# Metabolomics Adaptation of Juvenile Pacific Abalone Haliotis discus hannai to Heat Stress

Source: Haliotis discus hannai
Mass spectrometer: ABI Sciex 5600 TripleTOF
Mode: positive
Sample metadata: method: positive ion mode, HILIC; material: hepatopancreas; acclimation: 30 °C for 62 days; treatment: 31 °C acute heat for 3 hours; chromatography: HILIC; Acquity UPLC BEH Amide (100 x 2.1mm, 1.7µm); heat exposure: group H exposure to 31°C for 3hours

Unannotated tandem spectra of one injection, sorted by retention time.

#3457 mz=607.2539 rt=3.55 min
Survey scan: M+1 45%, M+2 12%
133.0888 7
184.0446 7
277.1500 7
315.1536 20
387.2864 7
389.3051 100
402.2456 7
456.0005 7
462.7229 7
472.2084 7
485.2169 7
490.2413 13
503.2451 13
513.2242 13
517.2529 13
531.2360 33
534.2265 26
545.2448 13
547.2285 13
563.2581 58
589.2345 60
605.3759 13

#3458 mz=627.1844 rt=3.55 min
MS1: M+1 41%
174.0385 100
325.0922 44
607.2513 28

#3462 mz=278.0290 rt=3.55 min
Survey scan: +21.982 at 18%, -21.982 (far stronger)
43.0323 4
68.0521 4
85.0793 45
94.0671 4
98.9817 4
100.1146 25
110.0736 8
122.0724 12
123.0806 11
127.0977 100
138.0477 4
141.1375 6
157.0446 17
209.1679 4
227.1808 10
278.0276 4

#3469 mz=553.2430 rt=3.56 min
81.0693 2
127.0280 2
138.0576 5
155.0033 4
175.0445 2
245.1560 2
292.2979 2
338.3050 13
356.3135 4
368.3178 5
371.0981 2
416.2598 2
423.2877 2
473.1580 2
477.1646 4
492.2839 2
493.0169 2
510.0894 2
510.3148 2
535.2559 4
551.5295 2
553.2370 100

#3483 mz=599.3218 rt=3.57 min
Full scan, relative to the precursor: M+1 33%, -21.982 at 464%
86.0985 2
173.1348 1
201.1254 7
245.1846 29
314.2059 7
333.1656 2
423.2415 1
427.2869 1
445.2937 6
467.2738 4
486.2352 2
599.3155 100

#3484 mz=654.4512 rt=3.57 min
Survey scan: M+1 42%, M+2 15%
143.1177 7
171.1160 4
258.1830 39
284.1982 11
371.2633 4
397.2777 7
486.2352 7
507.2275 4
594.2656 4
599.3121 100

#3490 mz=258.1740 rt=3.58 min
60.0846 9
69.0738 8
85.0315 100
96.0884 7
97.0675 5
98.9777 5
100.1162 13
111.0446 5
114.0905 62
131.1216 4
144.1014 4
170.0317 7
206.1208 4

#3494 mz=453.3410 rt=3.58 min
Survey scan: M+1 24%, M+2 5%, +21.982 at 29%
86.0987 4
100.1162 3
157.1401 5
160.0388 4
209.1663 7
210.1471 8
226.1911 4
336.2282 6
417.3193 2
435.3310 37
453.3371 100

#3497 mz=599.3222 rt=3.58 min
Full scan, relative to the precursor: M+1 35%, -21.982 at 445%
387.2868 5
423.2395 1
440.2383 1
467.2809 3
468.2200 1
486.2393 2
597.4605 1
599.3202 100

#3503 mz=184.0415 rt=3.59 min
79.0402 6
82.9990 100
86.1000 77
94.0727 6
97.0094 6
101.0110 33
111.0061 69
138.0381 6
139.0603 18
160.1348 6
166.0315 82
184.0390 46

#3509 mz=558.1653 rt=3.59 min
174.0387 67
175.0449 5
290.0828 100
291.0841 17

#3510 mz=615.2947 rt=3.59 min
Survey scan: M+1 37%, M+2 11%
127.1027 1
133.0921 1
174.0442 3
184.0772 1
290.0876 11
291.0889 2
298.1852 1
347.0958 1
362.9819 1
373.2433 1
388.1196 1
415.2607 1
416.2549 1
417.2418 1
439.2187 3
456.2200 1
465.2387 1
483.2444 2
502.2058 2
597.3403 1
613.3932 1
615.2915 100

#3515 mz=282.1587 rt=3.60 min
60.0812 4
85.0301 100
86.0347 12
87.0348 6
91.0591 4

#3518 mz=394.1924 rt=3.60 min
85.0755 18
89.0614 4
110.0692 7
127.0978 100
152.0573 7
387.2614 4

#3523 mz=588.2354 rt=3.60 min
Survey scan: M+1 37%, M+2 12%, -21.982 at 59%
127.0978 1
138.0610 1
184.0732 2
187.1075 1
208.0052 3
244.1298 1
280.1478 1
285.2299 1
323.1391 1
352.1588 1
359.2377 1
380.1651 1
398.1973 1
420.1657 1
461.1734 1
479.2209 1
483.2037 1
501.1886 3
504.2606 1
566.2167 1
570.2130 1
588.2285 100

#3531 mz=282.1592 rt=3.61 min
60.0823 5
72.0817 6
85.0314 100
86.0334 5
87.0361 5
280.1501 6

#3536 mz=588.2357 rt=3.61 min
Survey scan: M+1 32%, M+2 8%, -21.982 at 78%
184.0693 1
477.1682 2
495.1790 1
501.1917 4
504.2637 1
582.2487 1
586.4337 1
588.2353 100

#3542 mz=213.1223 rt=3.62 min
43.0194 43
45.0361 50
57.0626 50
59.0498 50
68.0556 50
69.0714 100
70.0677 100
71.0285 43
72.0507 43
74.0952 43
79.0614 43
81.0745 50
94.0686 50
96.0690 100
100.0767 50
107.0866 50
111.0933 100
112.0775 100
142.0825 50
154.0793 50
157.0448 100
168.1403 100

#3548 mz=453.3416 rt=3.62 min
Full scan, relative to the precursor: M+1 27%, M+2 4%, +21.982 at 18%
85.0301 7
100.1147 2
130.0648 10
176.0725 4
209.1641 6
210.1510 6
226.1867 3
326.2766 3
336.2202 6
435.3247 37
453.3367 100

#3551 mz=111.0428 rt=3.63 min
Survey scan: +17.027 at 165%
41.0435 17
42.0389 40
43.0231 20
44.0411 17
53.0459 17
54.0020 17
55.0604 60
65.0454 60
67.0600 17
70.0430 17
77.0440 17
81.0504 60
82.0555 100
83.0629 60
91.0605 17
94.0400 17
96.0759 17

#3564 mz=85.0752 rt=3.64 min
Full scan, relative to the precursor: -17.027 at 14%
41.0435 10
42.0379 100
43.0434 5
44.0159 4
45.9898 4
57.0573 4
67.0163 10
68.0533 15
83.0706 4

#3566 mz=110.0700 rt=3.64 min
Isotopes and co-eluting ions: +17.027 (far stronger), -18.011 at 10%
41.0300 43
42.0361 100
43.0388 50
49.9910 43
51.0287 43
52.0303 43
58.0359 43
67.0220 50
69.0364 43
73.0681 43
78.0339 43
79.0401 43
82.0402 50
93.0451 43
100.0711 50
110.0707 100

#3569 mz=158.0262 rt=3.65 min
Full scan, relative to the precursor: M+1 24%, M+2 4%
70.9965 9
85.0133 4
112.0225 36
113.0302 100
140.0180 6
158.0290 28

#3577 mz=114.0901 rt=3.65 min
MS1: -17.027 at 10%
40.0218 29
41.0435 67
42.0407 33
43.0572 33
44.0532 33
51.0287 29
55.0208 100
56.0618 29
58.0274 29
60.0584 29
68.0498 33
69.0726 67
70.0348 33
72.0507 29
73.0201 29
77.0378 33
79.0589 29
86.0595 29
96.0511 29
97.0619 29

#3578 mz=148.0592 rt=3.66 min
41.0408 43
42.0361 43
43.0581 43
44.0542 43
58.0670 43
60.0322 50
61.0337 50
66.0489 43
67.0634 43
84.0804 50
89.0574 43
92.0514 43
102.0914 43
107.0619 43
120.0455 100
130.0712 43
133.0887 43

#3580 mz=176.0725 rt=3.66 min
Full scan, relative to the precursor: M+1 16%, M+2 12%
56.0544 5
58.0702 7
61.0118 5
74.0625 7
84.0469 5
85.0288 5
87.0321 5
100.0824 5
102.0588 100
118.0859 12
127.0329 7
133.0385 5

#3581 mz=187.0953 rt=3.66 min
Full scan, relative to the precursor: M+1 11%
42.0425 29
43.0194 33
46.0699 33
71.0688 33
81.0492 67
83.0629 33
84.0533 33
85.0314 67
85.9722 33
88.0247 100
96.0869 33
97.0397 33
98.9790 67
100.1091 33
102.0616 33
111.0415 33
114.0904 67
127.0329 33
141.0475 33
142.1226 100
152.0313 33
159.0712 67

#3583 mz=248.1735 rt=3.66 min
60.0834 4
85.0301 100
86.0334 46
87.0348 67

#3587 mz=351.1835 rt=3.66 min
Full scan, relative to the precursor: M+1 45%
59.0768 7
70.0677 7
112.0909 10
122.0725 32
126.0417 10
156.0497 23
212.1132 100
220.1430 7
230.1177 54
333.1942 7

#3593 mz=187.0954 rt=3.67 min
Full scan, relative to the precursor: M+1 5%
43.0572 33
45.0635 29
46.0671 100
55.0197 33
56.0523 29
57.0361 33
66.0374 29
70.0771 29
71.0557 33
72.0840 67
83.0924 33
85.0301 67
85.9748 33
98.9748 100
102.0573 67
104.0473 33
114.0948 67
123.0916 33
124.1149 33
127.0502 33
142.1226 67
159.0694 67

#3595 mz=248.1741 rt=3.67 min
60.0834 8
85.0301 100
86.0334 31
87.0334 38

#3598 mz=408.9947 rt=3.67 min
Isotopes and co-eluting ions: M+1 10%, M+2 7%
97.0286 100
136.9405 7
154.0583 14
252.9846 10
265.1457 14
370.2326 7

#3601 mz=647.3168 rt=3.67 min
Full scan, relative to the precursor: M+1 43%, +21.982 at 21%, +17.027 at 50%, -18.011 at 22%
88.0445 6
105.0690 6
109.1027 6
121.1009 6
131.0860 9
135.1228 6
155.0174 6
173.0221 9
186.0153 6
197.1101 6
203.1734 13
269.2251 13
283.0198 6
287.2317 9
295.2389 9
313.2454 6
335.0898 6
361.2700 52
374.2751 6
387.2835 100
441.2318 6
494.1880 6

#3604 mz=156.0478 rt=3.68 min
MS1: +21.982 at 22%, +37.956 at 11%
42.0370 7
44.0532 4
45.0606 5
58.0669 100
72.0840 33
118.0691 5
119.0729 5
150.0779 4

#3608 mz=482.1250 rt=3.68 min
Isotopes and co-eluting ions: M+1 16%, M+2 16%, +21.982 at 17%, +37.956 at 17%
176.0352 100

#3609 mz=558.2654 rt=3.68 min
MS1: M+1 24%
84.0481 8
96.0442 14
98.9846 11
126.0575 40
144.0641 27
165.1615 6
173.0221 73
176.0389 64
207.1710 5
329.0745 6
350.2389 5
368.2398 100
386.2526 5
397.2079 9
540.2520 12

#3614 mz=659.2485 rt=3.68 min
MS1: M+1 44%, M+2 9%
176.0370 4
283.0222 17
298.9885 10
307.1027 5
343.1872 6
351.0599 4
353.0611 6
361.2726 4
479.1808 89
506.1176 4
643.2715 27
659.2441 100

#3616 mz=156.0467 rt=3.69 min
44.0523 13
58.0702 100
70.0701 6
72.0865 38
91.0578 7
118.0706 14
119.0729 12

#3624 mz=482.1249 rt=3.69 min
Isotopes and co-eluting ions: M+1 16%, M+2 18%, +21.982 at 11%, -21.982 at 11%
176.0371 100

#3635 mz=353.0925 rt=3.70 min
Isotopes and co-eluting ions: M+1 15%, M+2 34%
154.0531 100

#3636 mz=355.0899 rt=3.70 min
58.0670 5
154.0549 100
156.0514 13

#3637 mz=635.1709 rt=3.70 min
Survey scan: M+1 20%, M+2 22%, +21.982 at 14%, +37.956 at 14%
154.0549 5
176.0371 28
329.0798 100
482.1140 19

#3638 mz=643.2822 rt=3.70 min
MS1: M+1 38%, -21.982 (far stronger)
176.0352 28
283.0153 65
329.0772 100
361.2728 16
482.1140 23
498.0821 5
643.2755 71

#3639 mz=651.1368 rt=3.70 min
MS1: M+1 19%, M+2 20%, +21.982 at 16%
345.0434 5
498.0852 100

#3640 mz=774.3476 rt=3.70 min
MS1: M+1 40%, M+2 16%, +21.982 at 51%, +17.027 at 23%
154.0531 25
345.0486 6
361.2728 38
498.0821 100

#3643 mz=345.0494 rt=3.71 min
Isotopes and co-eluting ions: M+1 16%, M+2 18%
58.0701 8
72.0840 13
84.0506 5
100.0864 5
111.0428 8
114.0992 5
128.0754 13
168.1400 5
170.1559 5
192.0117 100
194.1107 5
198.1470 8
220.1552 10
225.0044 5
240.1301 5
243.0285 5
345.0454 27

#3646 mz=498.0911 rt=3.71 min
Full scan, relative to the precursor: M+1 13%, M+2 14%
154.0512 20
192.0117 47
345.0428 100
363.0507 6
453.3450 27
498.0845 17

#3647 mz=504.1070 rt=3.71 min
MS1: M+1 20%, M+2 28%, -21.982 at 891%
176.0368 100
192.0137 6
198.0185 77
230.1174 4
345.0507 20
351.0621 55
453.3390 6
498.0845 4

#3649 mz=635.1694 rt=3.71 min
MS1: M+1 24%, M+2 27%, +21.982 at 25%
176.0350 31
329.0793 100
482.1163 23

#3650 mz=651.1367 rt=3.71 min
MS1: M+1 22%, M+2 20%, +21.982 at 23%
192.0098 6
329.0793 13
345.0480 8
498.0876 100

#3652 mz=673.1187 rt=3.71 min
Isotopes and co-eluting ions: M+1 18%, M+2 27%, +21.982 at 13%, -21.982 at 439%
176.0331 59
192.0098 9
213.9917 5
351.0648 33
367.0350 24
504.0895 8
520.0652 100
673.1130 6

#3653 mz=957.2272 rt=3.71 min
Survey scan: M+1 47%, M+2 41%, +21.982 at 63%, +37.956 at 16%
192.0078 6
498.0876 23
520.0652 12
651.1287 100

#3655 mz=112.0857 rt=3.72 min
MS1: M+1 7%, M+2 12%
41.0425 10
42.0388 10
54.0380 8
67.0438 24
68.0532 100
81.0465 35
95.0633 17

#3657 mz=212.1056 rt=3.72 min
42.0370 7
59.0638 100

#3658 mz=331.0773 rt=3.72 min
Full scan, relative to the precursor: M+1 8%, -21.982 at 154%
59.0627 59
60.0822 10
72.0935 5
77.0167 5
79.0562 5
85.0261 5
93.0720 5
98.9859 20
105.0689 5
114.0932 5
115.0363 5
128.0436 5
132.9767 5
152.1438 10
170.1522 10
171.1619 10
176.0368 100
177.0451 10
178.0318 80
198.1609 15
198.9807 10
258.1987 10

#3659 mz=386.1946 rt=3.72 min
58.0669 4
86.0985 100
112.0892 12
120.0685 13
154.0529 68
176.0387 4
178.0337 4
215.1383 17
233.1501 47
345.0428 7

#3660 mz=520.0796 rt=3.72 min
86.1011 9
112.0922 9
120.0669 5
138.0476 5
150.0777 9
154.0564 14
176.0350 23
184.0767 9
192.0117 100
201.1094 5
213.9917 81
215.1445 5
233.1458 14
318.1313 5
328.0349 5
329.0869 5
331.0630 5
335.2670 5
345.0454 5
367.0458 14
367.2101 14
376.2184 5

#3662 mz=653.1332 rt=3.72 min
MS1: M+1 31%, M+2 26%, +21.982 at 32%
147.1194 6
176.0331 6
184.0729 6
211.1459 9
267.2088 9
285.2224 9
345.0454 6
347.0374 6
359.2531 100
393.3380 6
439.2146 6
454.3568 9
498.0908 25
498.5645 9
499.0917 9
500.0843 81

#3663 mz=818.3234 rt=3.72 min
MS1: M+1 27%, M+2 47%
200.0486 6
359.2585 100
500.0874 8
665.2429 5

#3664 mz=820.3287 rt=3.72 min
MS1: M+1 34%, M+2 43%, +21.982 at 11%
176.0312 4
181.1220 8
200.0506 4
202.0451 4
267.2157 4
335.0715 4
359.2531 100
360.2580 15
361.2643 26
601.2778 4
621.2756 4
667.2269 4
818.4225 8
